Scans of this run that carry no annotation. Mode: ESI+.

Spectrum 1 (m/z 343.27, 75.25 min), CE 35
Large	326.20
Medium	327.06 / 298.19
Small	308.22 / 295.07

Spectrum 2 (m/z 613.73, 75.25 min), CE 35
Large	596.27 / 595.32 / 567.31 / 481.15 / 307.24
Medium	613.57 / 577.12 / 568.08 / 540.41 / 514.32 / 466.96 / 378.57 / 306.43 / 305.24 / 291.49 / 267.35 / 242.11 / 197.17

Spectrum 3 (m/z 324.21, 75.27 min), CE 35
Large	268.13
Small	212.02

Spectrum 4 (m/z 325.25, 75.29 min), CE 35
Large	307.17 / 269.12 / 268.21
Medium	247.17
Small	308.44 / 289.27 / 278.97 / 270.11 / 266.99 / 265.16 / 213.13 / 170.97 / 169.11 / 134.96 / 122.93 / 120.78 / 94.89

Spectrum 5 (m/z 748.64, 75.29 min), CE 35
Large	729.96 / 702.15 / 693.24 / 684.98 / 607.94 / 602.37 / 565.57 / 392.61 / 317.23 / 293.17
Medium	711.84 / 705.61 / 703.87 / 694.26 / 547.42 / 486.68 / 441.12 / 339.91

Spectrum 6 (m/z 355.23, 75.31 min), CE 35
Large	337.18 / 313.76
Medium	331.82
Small	338.03 / 331.06 / 327.23 / 319.28 / 309.29 / 295.19 / 266.96 / 225.20

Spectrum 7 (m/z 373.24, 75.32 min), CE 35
Large	356.23 / 355.20 / 279.31
Medium	373.03 / 364.21 / 361.61 / 358.41 / 345.36 / 337.18 / 327.80 / 327.14 / 323.80 / 313.37 / 281.11 / 269.52 / 265.22 / 256.93 / 173.13

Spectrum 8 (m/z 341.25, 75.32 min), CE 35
Large	324.26
Small	311.16 / 307.09 / 306.25 / 300.68 / 248.30 / 204.15 / 135.09

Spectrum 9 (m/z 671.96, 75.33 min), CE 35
Large	655.25 / 653.29 / 391.24
Medium	640.37 / 625.18 / 608.78 / 590.94 / 573.67 / 509.46 / 493.50 / 486.35 / 420.98 / 418.16 / 336.99 / 325.13 / 309.28 / 308.62 / 241.23

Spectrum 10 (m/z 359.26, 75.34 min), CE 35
Large	341.19
Medium	323.23 / 265.33 / 251.23
Small	344.18 / 313.20 / 261.16 / 247.25 / 186.91

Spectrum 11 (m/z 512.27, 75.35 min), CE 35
Large	495.16 / 494.18 / 466.66 / 336.98 / 263.24
Medium	511.95 / 489.63 / 477.39 / 467.58 / 463.48 / 458.31 / 441.30 / 430.99 / 414.20 / 393.06 / 282.54 / 278.97 / 276.03

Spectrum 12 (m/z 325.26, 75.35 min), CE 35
Large	307.16 / 269.13 / 268.22
Medium	247.14
Small	289.22 / 283.89 / 283.07 / 279.26 / 267.21 / 213.10 / 212.15 / 197.00 / 185.09 / 183.11 / 170.94 / 169.00 / 143.04 / 94.94

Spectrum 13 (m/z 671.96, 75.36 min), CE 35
Large	655.82 / 653.19 / 644.61 / 626.12 / 592.90 / 566.98 / 513.21 / 461.31 / 455.21 / 365.63 / 363.21 / 253.35 / 223.19
Medium	654.22 / 429.33 / 397.15 / 385.92 / 307.34

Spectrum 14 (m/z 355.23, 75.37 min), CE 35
Large	337.19 / 313.75
Medium	331.68
Small	338.14 / 319.20 / 314.47 / 309.30 / 282.33 / 266.97 / 261.35 / 243.22 / 225.23

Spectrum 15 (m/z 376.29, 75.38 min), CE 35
Large	359.17 / 358.30 / 341.22 / 335.11 / 327.18 / 308.41 / 305.36
Medium	348.66 / 345.06 / 332.21 / 331.17 / 323.07 / 277.67 / 240.99 / 212.84 / 163.22 / 152.95 / 136.91

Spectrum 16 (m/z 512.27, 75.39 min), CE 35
Large	495.22 / 494.18 / 476.81 / 467.57 / 428.26 / 336.91 / 327.24
Medium	503.36 / 470.97 / 454.73 / 423.15 / 401.20 / 387.77 / 355.11 / 278.91 / 239.18 / 219.29 / 210.08

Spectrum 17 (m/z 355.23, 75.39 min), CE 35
Large	337.28 / 313.92
Medium	313.19
Small	331.52 / 319.14 / 309.01 / 267.00 / 225.13

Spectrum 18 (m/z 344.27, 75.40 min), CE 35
Large	326.25
Medium	283.42
Small	327.18 / 308.35 / 298.15

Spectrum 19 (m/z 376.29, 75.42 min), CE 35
Large	359.32 / 358.47 / 345.24 / 341.13 / 331.16 / 327.23 / 320.05 / 308.24 / 305.44
Medium	367.63 / 357.33 / 330.21 / 299.26 / 187.07 / 176.90 / 169.09 / 165.07 / 122.84

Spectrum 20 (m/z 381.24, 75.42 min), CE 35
Large	363.20 / 308.30
Medium	364.33 / 323.18
Small	353.30 / 340.09 / 339.49 / 321.27 / 237.04

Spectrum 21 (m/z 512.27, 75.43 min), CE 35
Large	495.06 / 454.40 / 393.17 / 337.20
Medium	498.05 / 493.82 / 470.90 / 467.48 / 453.12 / 449.26 / 438.37 / 388.49 / 384.38 / 355.40 / 343.26 / 278.94 / 229.04 / 209.03

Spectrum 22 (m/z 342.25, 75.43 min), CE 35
Large	324.23
Small	325.01 / 293.19 / 248.17

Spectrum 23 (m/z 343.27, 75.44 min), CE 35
Large	326.16
Medium	283.28
Small	327.14 / 308.26 / 298.03 / 295.21

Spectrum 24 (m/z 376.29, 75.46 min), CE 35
Large	359.15 / 358.16 / 341.19 / 340.26 / 326.61
Medium	367.48 / 364.58 / 355.83 / 348.26 / 345.14 / 329.48 / 327.27 / 309.35 / 308.31 / 305.29 / 211.91 / 167.11 / 125.11

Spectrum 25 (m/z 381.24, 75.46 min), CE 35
Large	363.22 / 308.38
Medium	364.37
Small	353.24 / 346.04 / 335.18 / 321.27 / 310.49 / 293.10

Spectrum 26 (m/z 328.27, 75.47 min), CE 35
Large	310.24
Medium	311.20 / 282.23
Small	328.18 / 297.03 / 292.25 / 249.14 / 214.11 / 156.19 / 136.88 / 129.04 / 111.00

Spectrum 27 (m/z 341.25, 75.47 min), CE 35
Large	324.19
Medium	306.20
Small	325.20 / 311.03 / 307.17 / 300.45 / 293.26 / 284.24 / 248.27 / 247.11 / 232.13 / 160.99 / 149.05 / 135.27 / 122.07 / 120.92

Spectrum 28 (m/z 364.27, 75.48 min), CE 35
Large	355.82 / 347.11 / 346.25 / 333.00 / 328.19 / 323.08 / 320.02
Medium	348.60 / 314.93 / 258.86 / 238.02 / 235.08 / 233.07 / 189.14 / 183.08 / 178.14 / 165.03 / 141.18

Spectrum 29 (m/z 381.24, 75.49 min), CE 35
Large	363.28 / 308.32
Medium	364.29 / 353.27
Small	371.99 / 346.33 / 345.05 / 321.28 / 311.08 / 281.19 / 265.11

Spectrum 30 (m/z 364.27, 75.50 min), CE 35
Large	347.20 / 346.13 / 332.97
Medium	364.20 / 337.06 / 329.03 / 327.61 / 323.01 / 320.03 / 315.06 / 306.12 / 305.13 / 262.70 / 165.12 / 157.00 / 148.92 / 140.89 / 134.96

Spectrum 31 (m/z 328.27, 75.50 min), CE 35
Large	310.22
Medium	311.14 / 292.40 / 282.31 / 250.19 / 228.15
Small	328.27 / 300.63 / 286.90 / 284.50 / 268.24 / 249.18 / 240.19 / 214.09 / 213.23 / 199.93 / 144.01 / 129.88

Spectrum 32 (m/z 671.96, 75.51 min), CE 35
Large	655.24 / 654.30 / 653.64 / 576.87 / 558.72 / 530.48 / 422.48 / 253.06
Medium	671.68 / 635.13 / 595.29 / 568.59 / 518.30 / 483.06 / 426.92 / 353.17 / 309.21 / 281.20

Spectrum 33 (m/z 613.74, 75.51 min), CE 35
Large	613.36 / 604.95 / 596.01 / 595.34 / 592.38 / 591.30 / 578.56 / 567.48 / 454.92 / 450.33 / 422.15 / 415.13 / 405.46 / 365.16 / 349.56 / 341.23 / 305.25 / 303.37

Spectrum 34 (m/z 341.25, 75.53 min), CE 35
Large	325.18
Small	307.24

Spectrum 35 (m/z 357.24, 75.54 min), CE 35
Large	339.22
Medium	321.28 / 315.56
Small	325.27 / 297.16 / 283.41 / 263.25 / 245.19 / 243.43

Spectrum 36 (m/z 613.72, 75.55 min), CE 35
Large	596.33 / 595.36 / 575.63 / 572.33 / 568.35 / 567.42 / 507.43 / 464.05 / 455.13 / 436.91 / 409.35 / 349.21 / 309.53 / 308.83 / 306.33
Medium	613.52 / 555.60 / 423.48

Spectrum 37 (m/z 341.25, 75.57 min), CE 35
Large	325.26
Small	307.26

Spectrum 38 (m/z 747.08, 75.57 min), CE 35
Large	747.04 / 728.75 / 724.65 / 710.81 / 700.53 / 679.14 / 675.37 / 663.63 / 620.56 / 614.34 / 602.75 / 602.02 / 588.36 / 581.99 / 547.32 / 463.20 / 280.31
Medium	432.15

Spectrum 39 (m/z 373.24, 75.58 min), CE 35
Large	355.09
Medium	357.35 / 355.98 / 344.25 / 337.37 / 336.73 / 327.26 / 324.34 / 311.61 / 281.13 / 279.20 / 269.38 / 257.43 / 241.23 / 239.02 / 232.96
Small	209.05 / 128.94

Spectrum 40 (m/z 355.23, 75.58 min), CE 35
Large	339.30
Medium	315.68 / 263.33
Small	321.29 / 245.05

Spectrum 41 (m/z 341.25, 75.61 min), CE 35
Large	325.19
Small	307.34

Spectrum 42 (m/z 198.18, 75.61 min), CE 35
Large	180.10 / 128.02 / 120.92 / 113.91 / 110.92 / 107.00 / 99.95 / 96.84 / 95.01 / 92.86 / 82.86 / 80.85 / 78.93 / 68.92
Medium	138.92 / 108.96 / 85.95 / 71.82

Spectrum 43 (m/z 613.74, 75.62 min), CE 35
Large	596.27 / 595.29 / 567.44 / 494.58 / 415.37 / 307.44 / 306.44
Medium	589.27 / 572.43 / 564.57 / 511.98 / 455.24 / 425.42 / 349.33 / 327.27 / 309.00 / 305.80 / 195.26

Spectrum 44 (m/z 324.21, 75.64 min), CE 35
Large	268.10
Small	212.01

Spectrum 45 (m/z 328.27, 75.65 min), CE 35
Large	310.18
Medium	311.09 / 282.24
Small	328.13 / 297.20 / 293.23 / 292.22 / 286.81 / 254.38 / 250.07 / 249.40 / 228.11 / 227.23 / 214.06 / 199.94 / 143.96 / 143.03 / 96.97

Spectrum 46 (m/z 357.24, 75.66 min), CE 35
Large	339.26
Medium	315.81
Small	325.25 / 321.21 / 265.43 / 263.25 / 245.19 / 136.85

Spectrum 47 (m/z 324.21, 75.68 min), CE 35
Large	268.13
Small	211.94

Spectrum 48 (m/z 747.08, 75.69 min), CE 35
Large	729.43 / 728.45 / 721.10 / 710.86 / 705.84 / 697.77 / 677.42 / 534.37 / 480.40 / 466.96 / 385.24 / 383.84
Medium	606.09 / 441.20 / 407.10 / 316.01 / 314.89 / 309.05

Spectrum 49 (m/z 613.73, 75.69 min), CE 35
Large	596.20 / 595.42 / 473.33 / 455.22 / 437.25 / 397.37 / 385.29 / 353.05 / 349.43 / 341.34 / 308.32 / 307.34 / 306.41 / 253.21
Medium	568.46 / 557.14 / 284.13 / 264.81

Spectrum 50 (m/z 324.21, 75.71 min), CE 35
Large	268.10
Small	212.05

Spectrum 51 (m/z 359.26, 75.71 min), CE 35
Large	341.17
Medium	323.18 / 313.30 / 251.21
Small	315.20 / 265.25 / 247.11 / 206.89 / 134.94

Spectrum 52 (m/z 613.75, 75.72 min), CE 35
Large	596.56 / 595.90 / 595.28 / 578.02 / 568.09 / 567.40 / 557.36 / 473.22 / 455.26 / 415.28 / 413.47 / 357.38 / 356.08 / 349.16 / 333.30 / 307.52 / 305.38 / 287.11

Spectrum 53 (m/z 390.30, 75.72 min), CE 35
Large	341.20
Medium	373.21 / 372.17 / 358.95 / 355.14
Small	349.17

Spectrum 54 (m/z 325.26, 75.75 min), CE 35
Large	307.10 / 269.20 / 268.11
Medium	247.28
Small	308.16 / 289.31 / 267.04 / 251.14 / 225.20 / 213.32 / 211.06 / 195.07 / 185.04 / 171.02 / 169.07 / 122.97 / 108.92 / 96.85

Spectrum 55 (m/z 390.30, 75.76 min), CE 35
Large	341.20
Medium	373.20 / 372.19 / 359.03
Small	367.66 / 355.26 / 354.65 / 348.98

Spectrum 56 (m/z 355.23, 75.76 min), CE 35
Large	337.25 / 314.01
Medium	331.71 / 313.39
Small	319.14 / 309.29 / 282.19 / 261.14

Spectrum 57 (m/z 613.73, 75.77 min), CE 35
Large	613.48 / 596.31 / 595.22 / 567.54 / 543.53 / 509.56 / 455.28 / 441.29 / 309.16 / 307.39
Medium	477.05 / 397.54 / 363.65 / 349.25 / 347.26 / 328.20 / 319.65 / 305.42

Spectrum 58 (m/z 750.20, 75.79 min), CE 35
Large	732.50 / 731.66 / 721.72 / 716.50 / 712.14 / 686.29 / 531.21 / 427.01 / 411.62
Medium	735.31 / 733.29 / 704.87 / 690.66 / 685.56 / 678.26 / 479.26 / 398.25 / 318.47

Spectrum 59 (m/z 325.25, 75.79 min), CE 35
Large	307.11 / 269.16 / 268.10
Medium	266.91 / 247.24
Small	308.31 / 297.18 / 289.16 / 241.12 / 225.07 / 213.10 / 182.79 / 169.02 / 158.91 / 157.04 / 151.05 / 136.75 / 123.00

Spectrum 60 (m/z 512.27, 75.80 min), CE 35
Large	494.94
Medium	502.68 / 495.73 / 489.16 / 476.60 / 468.89 / 465.87 / 463.27 / 403.40 / 382.14 / 372.29 / 371.16 / 338.32 / 327.47 / 311.30 / 240.98 / 239.21 / 227.16

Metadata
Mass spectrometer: LTQ-FT (Thermo Fisher Scientific)
This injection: blank injection
Project: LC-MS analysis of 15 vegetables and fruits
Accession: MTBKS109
